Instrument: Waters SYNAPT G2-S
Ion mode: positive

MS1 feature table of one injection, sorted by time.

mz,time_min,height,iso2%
219.052,3.21,1.6e2,-
199.175,3.21,1.6e2,-
156.961,3.21,1.6e2,-
136.927,3.21,2.2e2,-
180.973,3.21,1.2e2,-
83.997,3.22,1.4e2,-
175.049,3.22,1.1e2,-
130.928,3.22,8.3e1,-
338.956,3.23,1.7e2,-
125.025,3.23,6.5e1,-
155.971,3.24,7.8e1,-
117.099,3.24,6.8e1,-
139.999,3.24,3.9e2,-
132.100,3.24,1.2e2,-
384.549,3.24,1.0e2,-
768.102,3.27,2.0e2,-
187.123,3.27,9.5e1,-
125.023,3.28,3.3e2,-
177.123,3.28,2.5e2,-
171.145,3.28,2.4e2,-
242.944,3.29,1.6e2,-
338.959,3.30,2.1e2,-
175.049,3.30,6.5e1,-
136.929,3.31,2.0e2,-
170.125,3.31,1.6e2,-
157.972,3.31,1.0e2,-
158.008,3.31,2.0e2,-
441.568,3.31,9.4e1,-
89.069,3.31,6.2e1,-
198.972,3.32,2.4e2,-
197.124,3.34,2.1e2,-
186.054,3.34,1.3e2,-
129.099,3.34,1.0e2,-
99.976,3.34,1.8e2,-
296.179,3.37,1.1e2,-
359.094,3.37,1.0e2,-
130.929,3.38,1.8e2,-
219.053,3.38,1.5e2,-
384.555,3.38,1.5e2,-
154.930,3.38,1.4e2,-
240.979,3.39,3.4e2,-
105.031,3.39,9.9e1,-
136.927,3.39,1.9e2,-
104.990,3.39,1.3e2,-
101.005,3.41,2.4e2,-
116.983,3.41,8.4e1,-
143.016,3.41,1.7e2,-
374.931,3.41,1.3e2,-
429.026,3.42,1.9e2,-
222.107,3.42,1.6e2,-
98.959,3.42,9.2e1,-
257.961,3.43,2.0e2,-
165.051,3.43,6.6e1,-
403.530,3.44,1.1e2,-
183.109,3.47,3.3e2,-
130.929,3.47,8.1e1,-
139.998,3.48,3.5e2,-
507.990,3.48,1.5e2,-
150.111,3.48,1.3e2,-
122.057,3.48,1.1e2,-
242.942,3.48,6.4e1,-
128.951,3.49,3.0e2,-
136.928,3.49,1.9e2,-
126.020,3.50,3.0e2,-
139.048,3.50,1.2e2,-
338.958,3.50,2.2e2,-
152.052,3.50,1.1e2,-
199.176,3.51,1.4e2,-
83.997,3.52,9.9e1,-
99.976,3.53,2.2e2,-
159.054,3.53,1.7e2,-
143.031,3.53,9.9e1,-
187.121,3.53,9.8e1,-
177.122,3.59,2.4e2,-
198.972,3.59,1.3e2,-
219.052,3.59,1.1e2,-
149.019,3.59,4.1e2,-
200.969,3.59,8.2e1,-
130.931,3.59,6.6e1,-
111.089,3.60,3.0e2,-
116.984,3.61,1.2e2,-
214.946,3.62,2.6e2,-
429.030,3.63,1.5e2,-
197.123,3.64,2.9e2,-
161.094,3.64,1.7e2,-
142.031,3.64,1.6e2,-
281.094,3.64,1.3e2,-
384.554,3.64,3.9e2,-
84.993,3.65,1.5e2,-
121.037,3.65,8.5e1,-
768.115,3.66,1.6e2,-
112.920,3.66,9.5e1,-
140.090,3.66,8.4e1,-
128.951,3.67,1.7e2,-
301.067,3.67,1.7e2,-
83.997,3.67,1.0e2,-
99.977,3.68,2.3e2,-
296.948,3.68,1.4e2,-
154.975,3.69,1.1e2,-
101.005,3.70,2.6e2,-
170.093,3.70,1.8e2,-
182.186,3.70,1.4e2,-
507.997,3.70,1.2e2,-
219.051,3.70,1.2e2,-
105.031,3.70,1.0e2,-
102.966,3.71,2.0e2,-
187.120,3.71,1.4e2,-
385.060,3.71,1.2e2,-
429.024,3.72,1.9e2,-
133.061,3.72,1.1e2,-
125.021,3.73,2.6e2,-
170.126,3.79,1.8e2,-
198.970,3.79,1.5e2,-
136.060,3.80,2.7e2,-
199.176,3.80,9.6e1,-
301.066,3.81,7.6e1,-
507.989,3.82,2.7e2,-
142.032,3.82,2.2e2,-
158.008,3.83,2.4e2,-
136.928,3.83,2.3e2,-
130.930,3.83,1.3e2,-
210.104,3.83,1.1e2,-
170.124,3.84,3.3e2,-
187.122,3.84,1.3e2,-
241.982,3.84,8.0e1,-
159.055,3.85,2.0e2,-
768.089,3.86,2.1e2,-
338.959,3.86,1.7e2,-
255.975,3.88,9.9e1,-
156.963,3.89,1.2e2,-
88.020,3.89,1.1e2,-
158.991,3.89,1.0e2,-
768.100,3.90,3.7e2,-
281.094,3.90,1.8e2,-
157.971,3.91,2.0e2,-
242.944,3.91,1.0e2,-
172.939,3.94,2.7e2,-
152.053,3.94,1.4e2,-
99.977,3.94,1.8e2,-
105.031,3.94,1.0e2,-
83.997,3.95,1.6e2,-
143.016,3.98,1.3e2,-
175.049,3.98,1.1e2,-
170.126,3.99,2.5e2,-
122.058,3.99,1.3e2,-
219.169,3.99,1.3e2,-
140.090,4.02,1.7e2,-
132.099,4.04,1.5e2,-
116.984,4.04,1.4e2,-
236.890,4.04,7.6e1,-
158.992,4.05,1.2e2,-
158.008,4.06,3.2e2,-
159.052,4.07,1.7e2,-
157.039,4.08,2.6e2,-
102.966,4.09,2.2e2,-
132.099,4.12,8.1e1,-
161.093,4.14,1.3e2,-
175.049,4.14,1.2e2,-
403.528,4.14,3.3e2,-
143.016,4.14,2.2e2,-
429.024,4.14,1.4e2,-
197.119,4.14,8.1e1,-
214.949,4.15,3.8e2,-
769.109,4.15,1.7e2,-
172.937,4.15,1.5e2,-
301.067,4.16,9.7e1,-
778.080,4.20,3.0e2,-
159.056,4.20,2.5e2,-
219.053,4.20,1.4e2,-
429.032,4.20,7.6e1,-
507.989,4.22,3.9e2,-
177.954,4.22,1.2e2,-
126.020,4.22,2.4e2,-
198.971,4.22,2.1e2,-
410.016,4.22,1.5e2,-
84.993,4.22,1.4e2,-
101.007,4.23,2.9e2,-
142.031,4.23,1.6e2,-
150.109,4.24,3.6e2,-
511.729,4.24,3.3e2,-
296.949,4.24,1.5e2,-
171.145,4.25,2.8e2,-
385.052,4.25,1.7e2,-
112.920,4.25,1.2e2,-
281.091,4.25,9.7e1,-
183.107,4.26,3.2e2,-
105.031,4.26,1.0e2,-
170.124,4.27,3.7e2,-
768.593,4.27,2.2e2,-
778.583,4.29,2.0e2,-
240.983,4.30,2.9e2,-
182.187,4.30,1.3e2,-
125.023,4.30,3.1e2,-
261.119,4.32,2.1e2,-
197.123,4.32,1.9e2,-
470.083,4.33,1.8e2,-
341.081,4.33,1.1e2,-
158.010,4.34,2.6e2,-
403.532,4.34,2.4e2,-
296.181,4.34,1.1e2,-
